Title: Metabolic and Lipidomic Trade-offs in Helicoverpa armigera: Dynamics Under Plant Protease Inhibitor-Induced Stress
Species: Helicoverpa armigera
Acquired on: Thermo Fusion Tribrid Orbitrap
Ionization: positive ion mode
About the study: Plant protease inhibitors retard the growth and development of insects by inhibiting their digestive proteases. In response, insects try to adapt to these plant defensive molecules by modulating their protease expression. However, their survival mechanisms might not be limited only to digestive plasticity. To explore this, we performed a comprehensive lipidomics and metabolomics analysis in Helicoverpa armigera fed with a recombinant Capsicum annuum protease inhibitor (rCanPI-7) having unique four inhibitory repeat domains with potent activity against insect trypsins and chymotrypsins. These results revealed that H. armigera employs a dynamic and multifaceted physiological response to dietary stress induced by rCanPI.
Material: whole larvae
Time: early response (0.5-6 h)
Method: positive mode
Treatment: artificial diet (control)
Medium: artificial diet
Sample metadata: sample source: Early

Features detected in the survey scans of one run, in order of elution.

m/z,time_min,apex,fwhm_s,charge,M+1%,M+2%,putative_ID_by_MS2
425.2981,1.28,7.4e6,13,1,25,3,
272.2568,1.28,6.7e6,9,1,17,-,
407.2876,1.28,2.7e6,13,1,27,3,
290.2669,1.28,2.4e6,11,1,18,-,
595.2840,1.28,2.0e6,14,1,33,6,
256.2617,1.28,2.0e6,9,1,19,-,
335.2556,1.28,1.3e6,16,1,24,-,
288.2876,1.31,8.4e6,16,1,20,2,
447.2799,1.31,2.3e6,11,1,23,4,
297.2403,1.34,4.3e6,13,1,20,2,
520.2636,1.34,3.1e6,15,1,26,4,
353.2063,1.34,2.0e6,13,1,19,7,
277.2141,1.34,1.8e6,22,1,22,2,
337.2325,1.37,1.2e7,13,1,19,2,
335.2170,1.37,5.5e6,16,1,19,1,
279.2298,1.37,4.3e6,13,1,21,2,
351.1907,1.37,2.4e6,18,1,19,7,
313.2351,1.37,2.1e6,13,1,18,2,
286.3084,1.37,1.7e6,11,1,19,-,
315.2507,1.37,1.5e6,11,1,19,-,
295.2246,1.40,3.0e6,18,1,19,2,
392.2517,1.40,1.2e6,11,-,-,-,
330.2615,1.43,1.5e6,18,1,20,-,
304.2977,1.43,1.2e6,11,1,21,-,
393.2584,1.49,1.7e6,14,-,-,-,
492.3051,1.52,2.4e6,15,1,26,4,
351.2504,1.52,1.9e6,20,1,24,-,
391.2427,1.55,2.2e6,15,1,25,-,
302.3032,1.61,1.5e8,11,1,20,2,
346.3290,1.61,1.0e7,11,1,25,2,
427.3136,1.61,2.6e6,11,1,24,4,
619.2813,1.61,1.3e6,14,1,24,5,C27H49NaO12P+
597.2994,1.64,7.8e6,16,1,27,7,
449.2954,1.64,2.3e6,9,1,25,4,
614.3259,1.64,1.3e6,16,1,35,5,
337.2712,1.67,4.5e6,16,1,25,3,
542.3202,1.67,3.9e6,13,1,30,6,
854.5464,1.67,1.4e6,11,1,50,-,
518.3209,1.70,2.5e8,11,1,28,5,
522.2784,1.70,2.5e7,16,1,28,4,
540.3023,1.70,1.4e7,18,1,26,5,
579.2889,1.70,3.5e6,20,1,30,6,
993.5874,1.70,3.3e6,11,1,52,17,
556.2762,1.70,2.7e6,16,1,32,6,
335.2556,1.70,2.5e6,11,1,24,-,
478.2894,1.70,1.7e6,11,1,18,4,
1035.6343,1.70,1.2e6,9,1,61,30,
476.2739,1.73,6.4e7,13,1,26,4,
498.2555,1.73,2.4e6,16,1,27,3,
951.5407,1.73,1.7e6,13,1,47,17,
468.3052,1.79,9.5e6,13,1,24,4,
478.3179,1.79,8.7e6,13,1,34,6,
258.2772,1.79,3.6e6,13,1,18,-,
856.5619,1.79,2.5e6,11,1,49,13,
407.2874,1.82,3.2e6,11,1,26,4,
480.3049,1.82,1.3e6,13,1,29,4,
506.3206,1.85,2.2e6,11,1,26,6,
357.2721,1.88,4.5e6,11,1,20,-,
309.2402,1.88,1.7e6,28,1,23,2,
379.2539,1.88,1.6e6,11,1,19,-,
344.2770,1.88,1.2e6,22,1,21,-,
300.2875,1.94,2.3e6,11,1,20,-,
494.3207,1.97,1.7e7,13,1,25,4,
393.2583,1.97,5.3e6,15,1,24,3,
353.2660,1.97,3.7e6,17,1,24,3,
516.3028,1.97,1.7e6,11,1,27,-,
409.2321,1.97,1.5e6,15,1,22,8,
316.3187,2.07,3.6e6,26,1,20,-,
349.2324,2.07,3.4e6,15,1,21,1,
277.2145,2.07,3.4e6,15,1,20,2,
317.2063,2.07,2.7e6,11,1,20,2,
279.2300,2.07,1.4e6,17,-,-,-,
351.2481,2.13,5.8e6,11,1,22,-,
311.2562,2.13,1.7e6,15,1,22,2,
502.3135,2.13,1.6e6,9,-,-,-,
347.2170,2.13,1.5e6,7,-,-,-,
485.2871,2.16,2.2e6,9,1,33,-,
295.2251,2.16,2.1e6,14,1,17,2,C18H31O3+
293.2098,2.16,1.7e6,11,1,23,-,
325.2357,2.16,1.7e6,11,1,26,-,
542.3212,2.19,3.8e7,9,1,29,4,
558.2954,2.19,4.5e6,9,1,27,-,
836.5395,2.19,1.9e6,7,-,-,-,
383.2887,2.19,1.7e6,13,1,17,-,C21H39N2O4+
801.9881,2.19,1.6e6,7,2,142,-,
202.0777,2.19,1.3e6,5,-,-,-,
1061.6543,2.22,7.6e6,9,1,66,-,C52H100N2NaO14P2+
482.3233,2.22,2.3e6,19,1,28,-,
520.3017,2.22,1.5e6,17,-,-,-,
1062.1559,2.22,1.2e6,7,-,-,-,
520.3400,2.28,1.2e9,21,1,29,5,
1039.6719,2.28,7.3e7,12,1,59,21,
997.6251,2.28,3.5e7,12,1,58,18,
502.3290,2.28,3.1e6,14,1,30,-,
1019.6075,2.28,2.6e6,31,-,-,-,
521.3192,2.28,2.5e6,17,-,-,-,
478.2927,2.30,1.9e8,19,1,25,4,
337.2734,2.30,8.2e6,16,1,24,-,C21H37O3+
599.3190,2.30,1.3e6,26,1,45,-,C27H51O12P [M+H]+
339.2891,2.30,1.2e6,21,1,30,-,C21H39O3+
